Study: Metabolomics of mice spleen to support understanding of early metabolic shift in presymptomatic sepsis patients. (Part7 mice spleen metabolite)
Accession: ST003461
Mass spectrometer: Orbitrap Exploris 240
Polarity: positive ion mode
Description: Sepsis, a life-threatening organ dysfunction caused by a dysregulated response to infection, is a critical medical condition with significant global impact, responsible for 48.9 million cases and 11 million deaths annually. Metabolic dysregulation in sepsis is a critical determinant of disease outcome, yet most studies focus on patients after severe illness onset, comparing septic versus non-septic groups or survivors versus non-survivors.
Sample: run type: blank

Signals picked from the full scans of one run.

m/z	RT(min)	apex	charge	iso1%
401.185	5.52	7.2e5	-	-
156.104	5.52	5.5e5	-	-
137.087	5.52	5.3e5	-	-
173.130	5.53	4.5e6	-	-
118.086	5.59	9.6e5	-	-
132.958	5.62	1.2e6	-	-
243.183	5.63	6.3e6	2	29
485.359	5.63	1.0e6	1	28
316.212	5.64	7.3e5	1	18
302.196	5.66	5.2e5	-	-
89.060	5.67	1.0e6	1	5
195.123	5.68	9.3e6	1	9
133.086	5.68	8.9e5	1	7
384.772	5.75	1.2e6	2	41
132.958	5.77	1.2e6	-	-
150.969	5.79	7.2e5	1	3
269.159	5.80	4.8e5	1	13
300.217	5.88	4.9e5	-	-
384.772	5.89	1.5e6	2	42
132.958	5.89	1.2e6	-	-
256.850	5.89	5.3e5	3	44
316.212	5.90	7.7e6	1	17
118.086	5.90	1.0e6	-	-
253.128	5.92	9.2e5	-	-
239.149	6.01	1.1e7	1	12
132.958	6.01	1.2e6	-	-
256.175	6.01	9.4e5	1	11
133.086	6.01	6.4e5	-	-
300.199	6.10	1.7e6	2	38
599.390	6.11	9.7e5	1	35
225.121	6.12	6.8e5	1	10
159.065	6.15	4.3e6	1	8
199.058	6.15	2.1e6	1	8
314.181	6.15	7.5e5	-	-
297.154	6.15	6.1e5	-	-
132.958	6.16	1.3e6	-	-
316.212	6.17	1.2e7	1	18
117.055	6.19	1.6e6	1	6
155.154	6.20	7.6e6	1	10
300.200	6.21	7.9e6	1	9
283.175	6.21	6.2e6	1	13
599.390	6.21	1.1e6	1	39
300.700	6.21	1.0e6	-	-
118.086	6.21	1.0e6	-	-
132.958	6.29	1.3e6	-	-
441.788	6.31	1.4e6	2	51
358.207	6.31	8.0e5	1	14
183.102	6.34	4.7e5	1	9
130.159	6.35	2.5e6	1	9
344.228	6.36	5.8e6	1	15
114.091	6.36	3.5e6	1	7
327.201	6.36	1.8e6	1	15
272.186	6.39	1.3e6	1	14
253.164	6.39	5.3e5	-	-
402.233	6.43	1.0e6	1	17
388.254	6.49	7.4e6	1	21
132.958	6.49	1.3e6	-	-
205.083	6.49	9.9e5	1	11
117.070	6.49	9.3e5	1	9
371.228	6.49	7.5e5	1	16
430.244	6.50	5.4e5	-	-
227.175	6.51	3.4e6	1	13
446.260	6.52	7.5e5	1	19
174.149	6.53	8.3e5	1	9
252.166	6.56	5.7e5	2	29
132.958	6.57	1.3e6	-	-
432.280	6.58	4.3e6	1	20
385.136	6.59	6.5e5	2	35
490.286	6.61	5.9e5	1	20
331.989	6.62	6.8e5	3	71
476.307	6.66	3.4e6	1	22
534.312	6.67	5.3e5	1	27
430.243	6.69	5.1e6	1	23
520.333	6.73	2.8e6	1	24
275.113	6.73	8.5e5	1	13
186.149	6.73	6.4e5	1	9
357.215	6.74	9.0e5	2	41
713.422	6.74	5.1e5	1	43
340.259	6.75	6.7e5	1	18
206.154	6.75	4.6e5	1	13
315.105	6.78	6.8e5	1	11
193.143	6.78	5.4e5	1	10
564.359	6.79	1.9e6	1	28
608.385	6.83	1.4e6	1	27
170.118	6.84	4.0e6	1	10
188.128	6.84	7.6e5	-	-
210.110	6.84	7.0e5	-	-
194.115	6.87	2.3e6	1	7
226.141	6.87	1.0e6	1	11
173.117	6.87	7.9e5	1	11
172.133	6.88	2.7e6	1	10
155.107	6.88	1.4e6	1	9
652.412	6.88	9.6e5	1	26
326.709	6.88	5.1e5	-	-
109.101	6.88	4.6e5	-	-
159.065	6.90	6.5e6	1	7
236.113	6.90	5.1e6	1	10
267.131	6.90	2.5e6	1	10
200.128	6.90	1.8e6	1	11
245.149	6.90	6.8e5	-	-
241.068	6.90	5.1e5	-	-
140.107	6.90	4.8e5	-	-
217.107	6.92	5.5e6	1	11
696.438	6.92	5.5e5	1	31
173.081	6.92	5.1e5	-	-
348.722	6.92	5.0e5	2	31
357.236	6.92	4.6e5	2	32
276.181	6.94	1.2e6	-	-
379.249	6.95	6.6e5	2	39
498.804	6.95	4.8e5	2	50
294.179	6.95	4.7e5	-	-
227.175	6.95	4.7e5	-	-
219.063	6.99	1.6e6	-	-
401.262	6.99	8.5e5	2	37
179.070	6.99	6.9e5	-	-
320.207	7.00	1.5e6	1	15
132.958	7.02	1.5e6	-	-
423.275	7.02	9.9e5	2	42
445.288	7.04	1.1e6	2	45
203.121	7.05	7.9e5	1	10
364.233	7.05	5.8e5	-	-
111.117	7.05	5.3e5	-	-
467.301	7.07	1.0e6	2	47
489.315	7.09	1.0e6	2	49
511.327	7.11	9.9e5	2	45
88.022	7.11	7.5e5	-	-
241.204	7.12	2.9e6	2	36
533.341	7.13	1.0e6	2	55
280.238	7.13	6.7e5	-	-
352.160	7.14	2.9e7	1	15
275.113	7.14	1.4e7	1	13
357.116	7.14	6.4e6	1	15
159.065	7.14	2.9e6	1	7
366.176	7.14	1.4e6	1	13
219.138	7.14	1.0e6	-	-
373.090	7.14	9.3e5	1	18
335.134	7.14	7.2e5	-	-
229.143	7.14	5.2e5	-	-
229.227	7.16	9.5e5	-	-
555.354	7.16	8.6e5	2	56
241.141	7.16	4.9e5	-	-
577.367	7.17	8.0e5	2	68
223.130	7.17	5.7e5	-	-
321.131	7.17	5.3e5	1	20
209.201	7.18	7.7e6	1	13
599.380	7.18	5.8e5	2	63
107.085	7.18	4.6e5	-	-
621.393	7.20	5.8e5	2	50
251.185	7.21	2.2e6	1	14
218.211	7.22	4.8e6	1	13
273.167	7.22	5.2e5	-	-
183.078	7.24	4.1e6	1	6
155.047	7.24	1.5e6	-	-
177.112	7.24	1.3e6	-	-
103.039	7.24	1.2e6	-	-
199.094	7.24	7.0e5	-	-
127.015	7.24	6.3e5	-	-
121.050	7.24	5.7e5	-	-
101.060	7.24	4.7e5	-	-
161.096	7.28	3.9e6	1	12
88.022	7.28	1.3e6	-	-
179.107	7.28	1.0e6	-	-
151.112	7.28	9.8e5	-	-
223.130	7.28	8.1e5	-	-
179.961	7.28	7.0e5	-	-
133.101	7.28	6.1e5	-	-
202.144	7.28	6.0e5	-	-
225.018	7.28	5.0e5	-	-
93.070	7.28	4.8e5	-	-
231.207	7.29	2.5e6	-	-
203.128	7.29	4.7e5	-	-
183.102	7.29	4.7e5	-	-
367.238	7.30	2.2e6	1	25
149.060	7.30	5.2e5	-	-
227.091	7.30	4.7e5	-	-
107.070	7.31	4.8e6	-	-
163.133	7.32	1.8e7	1	10
89.060	7.32	5.2e6	-	-
101.096	7.32	1.9e6	-	-
172.133	7.32	1.6e6	-	-
185.115	7.32	1.2e6	-	-
155.107	7.32	9.4e5	-	-
83.086	7.32	6.9e5	-	-
227.125	7.33	1.0e6	-	-
195.099	7.33	5.2e5	-	-
129.091	7.35	7.6e5	-	-
211.094	7.35	5.7e5	-	-
198.149	7.36	9.0e5	-	-
89.071	7.37	1.7e6	-	-
177.127	7.37	1.1e6	-	-
186.149	7.37	6.5e5	-	-
171.149	7.39	3.6e7	1	9
322.210	7.39	4.7e6	1	13
300.228	7.39	3.9e6	1	16
255.207	7.39	2.6e6	-	-
227.212	7.39	5.9e5	-	-
341.244	7.39	4.6e5	-	-
200.165	7.40	5.7e6	1	13
222.146	7.40	3.1e6	-	-
254.173	7.40	2.5e6	-	-
207.159	7.40	1.5e6	-	-
183.138	7.40	1.3e6	-	-
201.148	7.40	6.1e5	-	-
165.127	7.40	5.7e5	-	-
95.086	7.41	1.3e6	-	-
289.212	7.41	1.1e6	-	-
113.096	7.41	5.5e5	-	-
350.181	7.43	1.9e6	-	-
355.137	7.43	8.1e5	-	-
767.062	7.43	6.8e5	-	-
796.487	7.43	6.6e5	-	-
273.133	7.44	6.3e5	-	-
309.227	7.47	1.2e6	1	19
219.047	7.47	6.9e5	-	-
255.157	7.48	6.5e5	-	-
187.126	7.55	1.1e7	1	10
88.021	7.55	4.9e5	-	-
212.164	7.56	1.1e6	-	-
214.090	7.57	8.5e6	1	10
236.072	7.57	2.0e6	-	-
158.027	7.57	1.8e6	-	-
214.180	7.58	1.9e6	-	-
197.151	7.58	8.6e5	-	-
268.188	7.58	7.9e5	-	-
109.065	7.58	5.5e5	-	-
640.390	7.58	4.6e5	-	-
364.197	7.59	7.4e6	1	17
369.152	7.59	2.3e6	-	-
287.149	7.59	2.1e6	-	-
347.170	7.59	1.0e6	-	-
236.162	7.59	9.3e5	-	-
684.417	7.59	4.9e5	-	-
207.138	7.61	1.6e6	-	-
203.128	7.62	1.1e6	-	-
216.196	7.62	7.5e5	-	-
439.278	7.62	7.2e5	2	44
247.130	7.62	6.0e5	-	-
417.265	7.62	5.1e5	-	-
181.122	7.63	9.9e5	-	-
461.291	7.63	9.4e5	-	-
505.317	7.64	8.9e5	2	52
527.330	7.64	8.3e5	2	57
483.304	7.64	7.7e5	-	-
246.243	7.65	6.3e6	1	14
381.254	7.65	1.2e6	-	-
549.343	7.65	7.7e5	2	57
571.356	7.65	5.0e5	-	-
87.044	7.66	2.4e6	-	-
205.143	7.66	1.4e6	-	-
332.161	7.67	2.7e6	1	19
257.222	7.67	1.3e6	-	-
186.149	7.67	7.3e5	-	-
315.134	7.67	7.1e5	-	-
144.138	7.67	7.0e5	-	-
337.116	7.67	6.7e5	-	-
241.141	7.67	6.6e5	-	-
187.133	7.67	4.7e5	-	-
163.075	7.68	1.0e6	-	-
384.296	7.68	6.0e5	-	-
367.269	7.68	4.6e5	-	-
259.238	7.72	1.8e6	-	-
226.180	7.73	1.3e7	1	15
244.191	7.73	5.0e6	1	14
266.173	7.73	1.7e6	-	-
217.122	7.73	1.0e6	-	-
200.164	7.73	5.1e5	-	-
198.185	7.73	5.0e5	-	-
267.195	7.73	4.8e5	-	-
495.224	7.74	1.4e6	-	-
378.212	7.74	1.1e6	-	-
304.176	7.75	2.6e6	-	-
113.060	7.75	2.6e6	-	-
97.076	7.75	1.4e6	-	-
287.149	7.75	1.3e6	-	-
309.131	7.75	6.5e5	-	-
348.202	7.75	6.4e5	-	-
228.196	7.76	7.5e7	1	14
250.178	7.76	2.6e7	1	15
163.112	7.76	1.9e7	1	12
282.204	7.76	1.7e7	1	14
211.169	7.76	6.0e6	1	14
193.159	7.76	6.0e6	1	14
175.148	7.76	3.5e6	1	13
229.180	7.76	3.0e6	-	-
135.080	7.76	2.8e6	-	-
266.152	7.76	2.7e6	1	16
149.023	7.76	1.9e6	-	-
177.055	7.76	1.8e6	-	-
107.049	7.76	1.7e6	-	-
243.195	7.76	1.6e6	-	-
298.178	7.76	1.2e6	-	-
242.212	7.76	1.0e6	-	-
227.212	7.76	9.0e5	-	-
249.149	7.76	8.4e5	-	-
95.085	7.76	5.9e5	-	-
109.101	7.77	1.1e6	-	-
235.133	7.77	5.2e5	-	-
859.682	7.77	4.6e5	-	-
87.080	7.79	2.3e7	-	-
241.178	7.79	5.0e5	-	-
346.222	7.82	7.9e5	-	-
191.164	7.82	5.1e5	-	-
223.064	7.83	5.7e6	-	-
263.056	7.83	9.9e5	-	-
224.062	7.83	6.3e5	-	-
225.061	7.83	5.6e5	-	-
448.218	7.84	1.7e6	-	-
237.157	7.84	7.4e5	-	-
240.196	7.84	6.5e5	-	-
241.141	7.84	5.6e5	-	-
87.080	7.85	2.5e7	-	-
265.104	7.85	1.1e6	-	-
170.154	7.85	8.5e5	-	-
308.170	7.85	6.5e5	-	-
317.243	7.86	6.6e5	-	-
81.070	7.86	4.8e5	-	-
158.154	7.87	4.6e6	1	9
327.008	7.88	1.8e7	1	9
73.065	7.88	8.3e6	-	-
251.000	7.88	5.8e6	1	6
331.002	7.88	5.4e6	1	9
254.994	7.88	5.9e5	-	-
174.992	7.89	1.5e6	-	-
534.254	7.89	1.1e6	-	-
348.990	7.89	6.5e5	-	-
392.228	7.89	5.7e5	-	-
350.987	7.89	5.5e5	-	-
98.984	7.89	5.0e5	-	-
393.286	7.91	3.8e6	1	23
376.259	7.91	1.4e6	-	-
87.080	7.94	2.8e7	-	-
360.324	7.94	2.9e6	1	25
202.180	7.94	7.7e5	-	-
242.211	7.94	5.0e5	-	-
620.291	7.95	8.5e5	-	-
339.345	7.96	2.4e6	1	13
225.149	7.97	1.8e6	-	-
83.086	7.98	5.3e6	1	7
239.162	7.98	5.2e6	1	14
199.169	7.98	4.8e6	1	12
81.070	7.98	1.4e6	-	-
139.148	7.98	1.2e6	-	-
309.204	7.98	6.7e5	-	-
97.101	7.98	5.1e5	-	-
177.127	7.98	4.9e5	-	-
249.185	7.99	7.7e5	-	-
72.081	8.00	5.8e6	-	-
338.342	8.01	1.0e7	-	-
225.196	8.01	1.4e6	-	-
209.154	8.01	1.4e6	-	-
228.268	8.01	8.0e5	-	-
274.274	8.02	3.6e7	1	17
376.298	8.02	6.5e5	-	-
318.281	8.02	5.3e5	-	-
295.190	8.02	5.1e5	-	-
198.185	8.03	7.0e5	-	-
288.290	8.06	8.9e5	1	17
227.201	8.07	7.3e5	-	-
87.080	8.08	2.9e7	-	-
415.211	8.08	2.2e7	1	26
432.238	8.08	1.3e7	1	28
249.206	8.08	1.6e6	1	13
302.269	8.08	1.2e6	-	-
119.086	8.08	9.2e5	-	-
446.254	8.08	8.7e5	-	-
437.193	8.08	8.1e5	-	-
171.138	8.08	6.4e5	-	-
460.270	8.08	5.4e5	-	-
281.138	8.08	4.6e5	-	-
219.138	8.09	9.8e5	-	-
254.211	8.09	4.6e5	-	-
230.248	8.11	7.7e5	-	-
214.253	8.11	4.6e5	-	-
217.122	8.12	4.8e5	-	-
87.080	8.13	2.7e7	-	-
287.269	8.13	1.0e7	1	18
231.159	8.13	3.0e6	1	14
171.102	8.13	2.1e6	-	-
189.112	8.13	7.8e5	-	-
129.055	8.13	7.4e5	-	-
288.290	8.14	3.4e6	1	20
227.164	8.14	2.1e6	1	14
209.154	8.14	1.5e6	1	18
249.146	8.14	8.1e5	-	-
191.143	8.15	3.3e6	1	12
256.227	8.15	3.0e6	1	16
278.209	8.15	1.4e6	1	11
221.117	8.15	1.4e6	-	-
290.269	8.15	1.2e6	-	-
277.180	8.15	1.1e6	-	-
310.235	8.15	6.9e5	-	-
135.080	8.15	4.9e5	-	-
172.170	8.17	2.2e6	1	12
311.128	8.21	5.4e5	-	-
279.101	8.22	1.4e7	1	20
251.070	8.22	3.2e6	1	17
347.125	8.22	1.3e6	1	25
177.055	8.24	6.8e5	-	-
87.080	8.25	2.7e7	-	-
101.096	8.25	6.1e6	-	-
